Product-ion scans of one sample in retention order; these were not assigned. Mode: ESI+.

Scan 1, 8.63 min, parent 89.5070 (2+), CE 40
strong (>30%): 72.081 72.937 113.964 131.975
medium (5-30%): 55.262 55.810 55.935 72.045 86.458 87.004 96.009 99.949 132.934 152.674 178.149 178.275

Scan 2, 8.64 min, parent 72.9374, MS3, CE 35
strong (>30%): 50.983 51.197 55.935 56.323 57.236 60.033 61.630 63.823 64.334 65.532 65.832 72.937
medium (5-30%): 55.347 71.205

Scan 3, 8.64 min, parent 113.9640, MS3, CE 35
strong (>30%): 72.938
medium (5-30%): 69.689 86.288

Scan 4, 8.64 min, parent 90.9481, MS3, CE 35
strong (>30%): 58.260 72.937

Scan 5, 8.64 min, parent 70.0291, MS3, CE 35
strong (>30%): 52.182 56.727 57.339 58.264 59.196 59.798 61.918 67.298 68.417 68.507 70.029

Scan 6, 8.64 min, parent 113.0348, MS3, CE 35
strong (>30%): 64.658 69.066 90.753

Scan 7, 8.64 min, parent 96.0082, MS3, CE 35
strong (>30%): 50.516 53.117 57.079 84.985 96.009

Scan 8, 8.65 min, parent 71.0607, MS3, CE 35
strong (>30%): 55.030 56.037 71.061
medium (5-30%): 55.962 62.757

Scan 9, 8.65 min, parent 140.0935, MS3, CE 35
strong (>30%): 56.593 62.951 70.041 71.061 80.439 140.093

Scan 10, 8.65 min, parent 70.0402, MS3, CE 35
strong (>30%): 53.183 57.952 62.452 65.194

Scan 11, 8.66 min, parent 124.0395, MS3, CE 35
strong (>30%): 80.050 124.039
medium (5-30%): 78.034 92.023 96.045

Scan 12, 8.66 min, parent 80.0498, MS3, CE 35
strong (>30%): 80.050
medium (5-30%): 53.039
weak (<5%): 59.651 75.581

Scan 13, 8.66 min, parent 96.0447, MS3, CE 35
strong (>30%): 96.044
medium (5-30%): 68.050 78.035
weak (<5%): 63.574 69.003

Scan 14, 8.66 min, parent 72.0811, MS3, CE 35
strong (>30%): 55.055 72.081
medium (5-30%): 56.050 57.058 70.065

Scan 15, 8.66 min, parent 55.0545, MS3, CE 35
strong (>30%): 53.068 53.234 53.517

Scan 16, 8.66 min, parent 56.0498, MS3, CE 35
strong (>30%): 50.625 50.783 52.369 52.391 52.493 52.609 54.113 56.050

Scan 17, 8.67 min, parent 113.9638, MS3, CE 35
strong (>30%): 72.938
medium (5-30%): 50.714 60.946 65.261 76.019 76.956 78.262

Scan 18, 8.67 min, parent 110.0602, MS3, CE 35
strong (>30%): 72.479 110.060

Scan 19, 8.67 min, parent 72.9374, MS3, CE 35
strong (>30%): 57.214 65.766 66.068 66.332 70.350 72.937
medium (5-30%): 50.134 52.315 52.382 53.732 60.991 62.880 63.506 66.324

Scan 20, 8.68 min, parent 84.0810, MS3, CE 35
strong (>30%): 56.050 84.081
medium (5-30%): 55.055 82.065
weak (<5%): 66.583

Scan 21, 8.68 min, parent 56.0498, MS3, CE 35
strong (>30%): 50.805 51.039 51.614 53.400 53.683 56.050

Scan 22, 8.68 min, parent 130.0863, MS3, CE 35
strong (>30%): 64.105 65.212 71.223 80.955

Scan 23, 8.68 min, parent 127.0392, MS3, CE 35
strong (>30%): 127.039
medium (5-30%): 53.039 54.115 64.660 85.567 109.028

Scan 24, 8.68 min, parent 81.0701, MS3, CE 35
strong (>30%): 51.521 53.039 66.830 79.055 81.070

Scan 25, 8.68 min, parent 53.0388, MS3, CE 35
strong (>30%): 51.110

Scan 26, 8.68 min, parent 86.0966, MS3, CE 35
strong (>30%): 54.303 69.357

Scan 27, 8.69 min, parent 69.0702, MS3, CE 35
strong (>30%): 56.219 59.080 61.815

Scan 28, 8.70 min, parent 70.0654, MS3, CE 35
strong (>30%): 70.065
medium (5-30%): 51.243 52.239 54.503 57.006 58.573 59.751 64.633 65.056 66.673
weak (<5%): 54.637 57.409 58.356

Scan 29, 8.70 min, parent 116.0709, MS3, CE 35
strong (>30%): 53.381 56.460 57.139 61.093 67.082 69.089 72.809 76.556 84.931 86.232 86.674 90.093 95.040 102.251 103.356 107.120 109.629 111.563 112.002

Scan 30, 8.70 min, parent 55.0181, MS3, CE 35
strong (>30%): 51.143 53.285

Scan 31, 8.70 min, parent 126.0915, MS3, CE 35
strong (>30%): 51.804 98.385

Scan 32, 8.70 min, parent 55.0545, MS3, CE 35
strong (>30%): 51.023 51.304 51.391 52.289 53.366

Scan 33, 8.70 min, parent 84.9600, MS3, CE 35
strong (>30%): 56.965 62.108 81.887

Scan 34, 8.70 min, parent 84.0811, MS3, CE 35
strong (>30%): 51.291 54.241 74.543 77.440

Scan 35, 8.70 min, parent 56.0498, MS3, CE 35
strong (>30%): 51.332 52.871 53.869

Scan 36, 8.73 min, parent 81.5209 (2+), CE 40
strong (>30%): 56.965 58.505
medium (5-30%): 53.039 67.510 79.054
weak (<5%): 70.013

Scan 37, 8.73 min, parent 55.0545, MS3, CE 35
strong (>30%): 50.807 50.851 50.856 52.602 52.883

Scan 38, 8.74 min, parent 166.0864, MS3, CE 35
strong (>30%): 96.081 148.186
medium (5-30%): 56.940 106.065 106.711 124.076

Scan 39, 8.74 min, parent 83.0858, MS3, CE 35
strong (>30%): 53.600 54.512 56.752 59.567 75.231

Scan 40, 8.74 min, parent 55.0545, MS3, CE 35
strong (>30%): 51.231 53.038

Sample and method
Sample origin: Homo sapiens
Instrument: Thermo Fusion Tribrid Orbitrap
Sample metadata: material: feces; extract: 80% methanol with 0.1% formic acid; treatment: defined diet; chromatography: Reversed phase; BEH C18 column (2.1 × 100 mm, 1.7 µm particle size; )
Dataset: Global profiling for human feces
Accession: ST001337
